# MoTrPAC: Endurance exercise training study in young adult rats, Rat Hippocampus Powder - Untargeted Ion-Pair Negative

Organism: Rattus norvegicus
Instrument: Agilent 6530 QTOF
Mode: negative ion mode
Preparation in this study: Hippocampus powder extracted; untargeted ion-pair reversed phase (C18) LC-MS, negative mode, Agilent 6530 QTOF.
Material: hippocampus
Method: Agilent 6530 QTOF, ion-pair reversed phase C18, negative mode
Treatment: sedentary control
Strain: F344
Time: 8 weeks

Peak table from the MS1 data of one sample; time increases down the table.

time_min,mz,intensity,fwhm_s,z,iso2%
9.44,954.133,1.3e3,8,1,-
9.44,325.072,1.1e3,4,-,-
9.46,742.115,2.5e3,7,1,-
9.46,1016.098,1.7e3,10,1,35
9.46,732.070,1.4e3,6,-,-
9.46,755.110,1.1e3,7,-,-
9.48,302.100,4.7e3,8,-,-
9.48,521.106,3.7e3,12,-,-
9.48,689.360,3.6e3,9,1,-
9.48,931.161,2.3e3,5,1,-
9.48,499.130,2.1e3,8,-,-
9.48,782.141,1.7e3,10,1,-
9.48,1038.086,1.5e3,11,-,-
9.48,1044.096,1.1e3,14,1,-
9.48,477.147,9.7e2,9,-,-
9.51,580.056,2.4e3,11,-,-
9.51,130.051,1.7e3,15,-,-
9.51,405.010,1.4e3,9,-,-
9.51,543.086,1.4e3,14,1,-
9.51,740.117,1.2e3,13,1,-
9.51,546.107,9.8e2,10,-,-
9.53,759.114,2.0e3,7,-,-
9.53,612.065,1.8e3,7,-,-
9.53,1023.116,1.6e3,14,-,-
9.53,387.040,1.6e3,13,-,-
9.53,88.041,1.5e3,12,-,-
9.53,708.103,1.5e3,8,-,-
9.53,998.098,1.4e3,8,1,-
9.53,718.140,1.3e3,5,-,-
9.53,937.147,1.2e3,7,1,-
9.53,505.061,1.1e3,9,-,-
9.53,752.135,1.1e3,8,-,-
9.53,550.028,1.1e3,5,-,-
9.54,686.124,4.3e3,9,1,-
9.54,1028.108,3.9e3,5,1,-
9.54,415.035,3.5e3,8,-,-
9.54,1004.115,3.2e3,6,1,-
9.54,1000.109,2.3e3,6,-,-
9.54,435.120,2.1e3,6,-,-
9.54,688.059,1.8e3,5,-,-
9.54,1026.098,1.5e3,8,1,-
9.54,907.073,1.3e3,5,-,-
9.54,710.043,1.2e3,6,-,-
9.54,929.055,1.0e3,4,-,-
9.54,843.038,1.0e3,4,-,-
9.54,966.064,9.9e2,4,-,-
9.56,409.020,1.2e3,7,-,-
9.56,491.030,1.2e3,7,-,-
9.56,831.143,1.0e3,7,-,-
9.56,1148.072,1.0e3,3,-,-
9.58,653.079,2.6e3,5,-,-
9.58,478.034,1.3e3,5,-,-
9.59,456.049,3.9e3,6,-,-
9.59,675.060,1.5e3,6,-,-
9.59,415.096,1.1e3,5,-,-
9.59,450.031,1.1e3,4,-,-
9.61,777.076,4.0e3,6,1,-
9.61,1169.124,2.2e3,4,-,-
9.61,652.342,2.0e3,6,-,-
9.61,996.085,1.6e3,4,1,-
9.61,697.042,1.0e3,5,-,-
9.63,886.450,3.2e3,12,1,-
9.63,883.475,2.6e3,8,1,-
9.63,1147.148,2.3e3,5,1,36
9.63,1183.083,2.2e3,6,1,-
9.63,659.110,1.6e3,5,-,-
9.63,392.113,1.2e3,10,-,-
9.63,862.055,1.0e3,7,-,-
9.63,927.105,9.7e2,9,-,-
9.64,856.072,3.2e3,5,1,-
9.64,497.101,2.2e3,7,1,-
9.64,832.035,1.7e3,6,-,-
9.64,1084.088,1.7e3,6,1,-
9.64,939.105,1.7e3,8,1,-
9.64,662.046,1.4e3,5,-,-
9.64,1155.084,1.1e3,5,-,-
9.64,884.143,1.0e3,6,3,-
9.64,928.103,1.0e3,6,-,-
9.64,1128.055,9.4e2,5,-,-
9.66,687.051,4.8e3,7,1,-
9.66,834.090,4.2e3,5,1,-
9.66,810.051,2.8e3,6,1,25
9.66,906.122,1.5e3,6,1,-
9.66,878.054,1.3e3,6,-,-
9.66,275.019,1.2e3,7,-,-
9.66,917.126,1.1e3,6,-,-
9.66,961.085,1.1e3,6,-,-
9.66,905.130,9.8e2,14,-,-
9.66,547.002,9.6e2,5,-,-
9.68,135.030,3.0e3,6,-,-
9.68,665.022,2.3e3,9,-,-
9.68,1130.075,2.1e3,6,-,-
9.68,682.127,2.1e3,15,1,-
9.68,1138.370,2.0e3,5,1,-
9.68,740.024,1.5e3,5,-,-
9.68,138.971,1.4e3,6,-,-
9.68,694.004,1.4e3,8,-,-
9.68,1152.053,1.2e3,5,1,-
9.68,709.031,1.1e3,8,-,-
9.68,1067.035,9.7e2,6,-,-
9.69,718.039,3.0e3,7,1,-
9.69,1108.090,2.5e3,8,1,21
9.69,1040.041,2.2e3,39,1,-
9.69,672.020,2.2e3,6,-,-
9.69,968.042,1.9e3,5,1,-
9.69,639.046,1.3e3,6,-,-
9.69,228.996,9.8e2,5,-,-
9.69,548.975,9.8e2,6,-,-
9.71,678.096,2.9e3,6,1,-
9.71,464.000,2.2e3,8,-,-
9.71,962.067,2.0e3,5,1,-
9.71,801.079,1.7e3,6,-,-
9.71,823.056,1.2e3,7,1,-
9.71,487.974,1.1e3,3,-,-
9.73,846.019,4.2e3,6,1,-
9.73,402.995,4.0e3,6,-,-
9.73,504.078,3.6e3,6,1,-
9.73,868.001,3.4e3,5,-,-
9.73,1098.375,2.7e3,5,1,-
9.73,526.994,1.9e3,8,-,-
9.73,160.044,1.9e3,4,-,-
9.73,889.984,1.3e3,4,-,-
9.73,115.004,1.3e3,7,-,-
9.73,716.108,9.7e2,13,-,-
9.74,59.015,2.0e3,11,-,-
9.74,928.505,1.8e3,8,2,-
9.74,137.037,1.6e3,5,-,-
9.74,628.009,1.2e3,5,-,-
9.76,195.992,1.9e3,5,-,-
9.76,792.122,1.2e3,12,-,-
9.76,369.275,1.1e3,8,-,-
9.78,1185.091,2.9e3,7,1,-
9.78,827.046,2.5e3,6,-,-
9.78,539.985,2.2e3,5,-,-
9.78,130.944,1.4e3,6,-,-
9.78,561.965,1.4e3,5,-,-
9.78,678.012,1.1e3,5,-,-
9.78,191.020,1.0e3,8,-,-
9.78,928.061,9.6e2,7,-,-
9.79,507.140,5.1e3,7,1,13
9.79,959.985,4.4e3,4,-,-
9.79,927.501,3.7e3,10,-,-
9.79,965.447,2.9e3,7,1,-
9.79,938.004,2.1e3,5,1,42
9.79,709.114,1.2e3,5,-,-
9.79,708.143,1.2e3,7,-,-
9.81,605.108,4.0e3,5,-,-
9.81,764.055,3.8e3,8,1,-
9.81,696.144,3.0e3,8,1,-
9.81,306.076,1.9e3,10,1,-
9.81,884.004,1.7e3,5,-,-
9.83,882.035,3.5e3,4,-,-
9.83,1107.142,3.0e3,5,1,32
9.83,815.359,2.7e3,5,1,-
9.83,806.049,2.7e3,4,-,-
9.83,1009.474,2.4e3,8,1,28
9.83,1129.122,1.4e3,4,-,-
9.83,1068.118,1.2e3,4,-,-
9.84,194.928,5.0e3,9,-,-
9.84,1104.047,2.4e3,6,1,-
9.84,1053.501,1.3e3,5,-,-
9.84,1180.028,1.2e3,8,-,-
9.84,1102.080,1.1e3,4,-,-
9.86,1048.076,4.8e3,5,1,-
9.86,798.935,2.9e3,5,-,-
9.86,641.204,2.0e3,7,1,-
9.86,820.917,2.0e3,6,-,-
9.86,1169.093,1.7e3,8,1,-
9.86,662.101,1.4e3,6,-,-
9.86,360.971,1.2e3,10,-,-
9.86,847.135,9.6e2,6,-,-
9.88,1113.128,4.5e3,8,1,-
9.88,971.527,3.8e3,23,-,-
9.88,722.948,2.9e3,8,-,-
9.88,436.957,1.8e3,6,-,-
9.88,1010.135,1.6e3,5,-,-
9.88,1042.054,1.5e3,5,1,-
9.88,907.951,1.4e3,7,-,-
9.88,594.062,1.2e3,11,-,-
9.88,863.985,1.2e3,6,-,-
9.88,803.983,1.0e3,13,-,-
9.89,1062.945,4.9e3,8,1,-
9.89,523.990,4.7e3,7,-,-
9.89,1018.981,4.6e3,5,1,-
9.89,912.076,4.4e3,6,1,-
9.89,685.005,4.4e3,6,-,-
9.89,885.967,3.2e3,6,-,-
9.89,720.012,2.9e3,6,-,-
9.89,782.016,2.4e3,9,1,-
9.89,1112.029,2.0e3,8,-,-
9.89,1046.984,1.8e3,6,-,-
9.89,345.010,1.7e3,8,-,-
9.89,1135.106,1.1e3,10,-,-
9.89,957.973,1.0e3,21,-,-
9.89,542.069,9.6e2,6,-,-
9.91,999.109,5.1e3,8,1,-
9.91,1134.014,2.3e3,7,1,94
9.91,807.045,2.2e3,8,1,-
9.91,934.060,1.7e3,7,-,-
9.91,869.048,1.6e3,12,-,-
